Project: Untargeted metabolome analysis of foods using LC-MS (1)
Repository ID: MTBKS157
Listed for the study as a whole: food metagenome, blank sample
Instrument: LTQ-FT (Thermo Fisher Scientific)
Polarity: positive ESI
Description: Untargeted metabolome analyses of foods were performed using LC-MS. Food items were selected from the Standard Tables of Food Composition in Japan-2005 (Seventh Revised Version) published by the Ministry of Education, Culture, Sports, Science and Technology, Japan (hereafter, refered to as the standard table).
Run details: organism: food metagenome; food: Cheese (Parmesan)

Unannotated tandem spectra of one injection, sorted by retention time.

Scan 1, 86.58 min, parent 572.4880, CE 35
major (above 33% of base peak): m/z 327.3019 383.3720 439.4460
moderate (8-33%): m/z 299.1866 355.3767 387.3825 411.3987
minor (below 8%): m/z 554.2130

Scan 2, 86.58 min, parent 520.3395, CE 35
major (above 33% of base peak): m/z 184.0001 502.4290

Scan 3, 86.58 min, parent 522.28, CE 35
major (above 33% of base peak): m/z 504.3782
moderate (8-33%): m/z 184.1213 337.3699 417.1512 503.5389
minor (below 8%): m/z 263.3127

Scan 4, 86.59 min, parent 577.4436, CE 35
major (above 33% of base peak): m/z 405.3659 461.5465
moderate (8-33%): m/z 211.1606 349.3505 352.8381 433.4102 439.4705 559.4678
minor (below 8%): m/z 424.0383 444.4349 489.6750 531.3478 547.5510

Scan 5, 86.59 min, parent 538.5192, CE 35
major (above 33% of base peak): m/z 521.4518
moderate (8-33%): m/z 509.9318
minor (below 8%): m/z 287.8171

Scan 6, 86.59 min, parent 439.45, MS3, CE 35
major (above 33% of base peak): m/z 151.1177 155.1591 211.3002 239.2303

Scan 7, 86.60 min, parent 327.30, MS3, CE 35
major (above 33% of base peak): m/z 98.7783 154.9864
moderate (8-33%): m/z 94.9787 136.7984
minor (below 8%): m/z 173.2051 281.5959

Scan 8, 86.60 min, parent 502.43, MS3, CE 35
major (above 33% of base peak): m/z 443.3796
moderate (8-33%): m/z 264.3726
minor (below 8%): m/z 165.1803 307.6670 319.5916 469.9042

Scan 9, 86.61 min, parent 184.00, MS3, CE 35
major (above 33% of base peak): m/z 85.9659 124.8548
moderate (8-33%): m/z 59.5067 70.9866 166.0940
minor (below 8%): m/z 104.2093

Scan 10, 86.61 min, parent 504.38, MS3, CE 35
major (above 33% of base peak): m/z 263.2669 417.2319
moderate (8-33%): m/z 155.0109 245.3819 476.6799
minor (below 8%): m/z 189.2466 265.3895 293.1956 350.4997 374.3999

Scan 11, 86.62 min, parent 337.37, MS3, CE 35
major (above 33% of base peak): m/z 145.2834 146.8942 149.1306 161.1954 207.1279 209.3335 263.3424 297.3647
moderate (8-33%): m/z 121.0781 131.0233 142.8962 163.0506 245.1019 249.3269 319.3897

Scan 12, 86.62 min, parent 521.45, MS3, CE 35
major (above 33% of base peak): m/z 264.3755 265.2858
moderate (8-33%): m/z 253.3957 503.4739 504.1795

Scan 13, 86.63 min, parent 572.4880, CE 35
major (above 33% of base peak): m/z 327.2949 383.3713 439.4799
moderate (8-33%): m/z 299.3233 355.3851 387.3906 411.3994
minor (below 8%): m/z 554.6481

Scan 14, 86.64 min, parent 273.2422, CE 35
major (above 33% of base peak): m/z 158.8494 162.9683 245.0596 254.9888
moderate (8-33%): m/z 184.9676 203.1353 206.7774 231.0730 241.1172
minor (below 8%): m/z 99.9314

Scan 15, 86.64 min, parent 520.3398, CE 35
major (above 33% of base peak): m/z 184.0672 502.5120
minor (below 8%): m/z 490.6621

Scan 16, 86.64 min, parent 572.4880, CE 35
major (above 33% of base peak): m/z 327.2994 383.3659 439.3956 440.5167
moderate (8-33%): m/z 299.2015 328.3405 355.3380 356.3422 384.3443 388.4283 411.4654
minor (below 8%): m/z 300.3156 412.4684

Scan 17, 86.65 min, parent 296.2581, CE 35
major (above 33% of base peak): m/z 250.2510 255.2701 268.1536 278.2559
moderate (8-33%): m/z 164.0917 188.0196 194.0265 204.2294 220.0879 242.2358
minor (below 8%): m/z 150.0951 279.3416

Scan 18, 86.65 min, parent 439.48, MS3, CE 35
major (above 33% of base peak): m/z 211.1389
moderate (8-33%): m/z 155.1399 183.0312
minor (below 8%): m/z 126.9635

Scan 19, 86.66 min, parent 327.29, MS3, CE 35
major (above 33% of base peak): m/z 154.7976
moderate (8-33%): m/z 94.9509 172.7955
minor (below 8%): m/z 126.9057

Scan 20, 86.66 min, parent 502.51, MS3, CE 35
major (above 33% of base peak): m/z 443.3731
moderate (8-33%): m/z 264.3302 484.3734
minor (below 8%): m/z 163.1319 245.3749

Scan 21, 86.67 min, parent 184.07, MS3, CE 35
major (above 33% of base peak): m/z 60.0340 85.9976 125.1135 166.2716

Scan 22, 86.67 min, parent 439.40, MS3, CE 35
major (above 33% of base peak): m/z 211.0781
moderate (8-33%): m/z 154.8710 182.8131 312.8542

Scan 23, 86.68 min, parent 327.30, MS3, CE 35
major (above 33% of base peak): m/z 137.0103 227.2528
moderate (8-33%): m/z 99.0835

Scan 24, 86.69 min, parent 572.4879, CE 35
major (above 33% of base peak): m/z 327.3263 439.4008
moderate (8-33%): m/z 299.1854 355.3885 383.3590 387.3497 411.3974

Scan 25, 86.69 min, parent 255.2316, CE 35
major (above 33% of base peak): m/z 237.1431
moderate (8-33%): m/z 171.1749 219.1884
minor (below 8%): m/z 156.9723 185.0174 199.1411

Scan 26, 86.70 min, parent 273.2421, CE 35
major (above 33% of base peak): m/z 255.1307
moderate (8-33%): m/z 156.9001
minor (below 8%): m/z 245.9592 256.1753

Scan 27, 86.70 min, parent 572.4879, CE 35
major (above 33% of base peak): m/z 299.2880 327.2242 328.2755 383.3676 439.4251 440.4581
moderate (8-33%): m/z 300.1435 355.3987 356.2810 384.4429 388.2525 411.4261 412.4767 555.0782
minor (below 8%): m/z 526.9975

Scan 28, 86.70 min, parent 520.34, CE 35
major (above 33% of base peak): m/z 184.0536 502.4387
moderate (8-33%): m/z 264.2738
minor (below 8%): m/z 371.4123

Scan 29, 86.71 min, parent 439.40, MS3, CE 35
major (above 33% of base peak): m/z 155.1337 211.0212
moderate (8-33%): m/z 137.1354 165.0720 182.6324 183.2840 201.2663 239.3566
minor (below 8%): m/z 193.2946

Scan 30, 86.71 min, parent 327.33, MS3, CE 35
major (above 33% of base peak): m/z 98.8586 155.0538
moderate (8-33%): m/z 94.9773 126.7077 137.2491 229.1385 231.1107
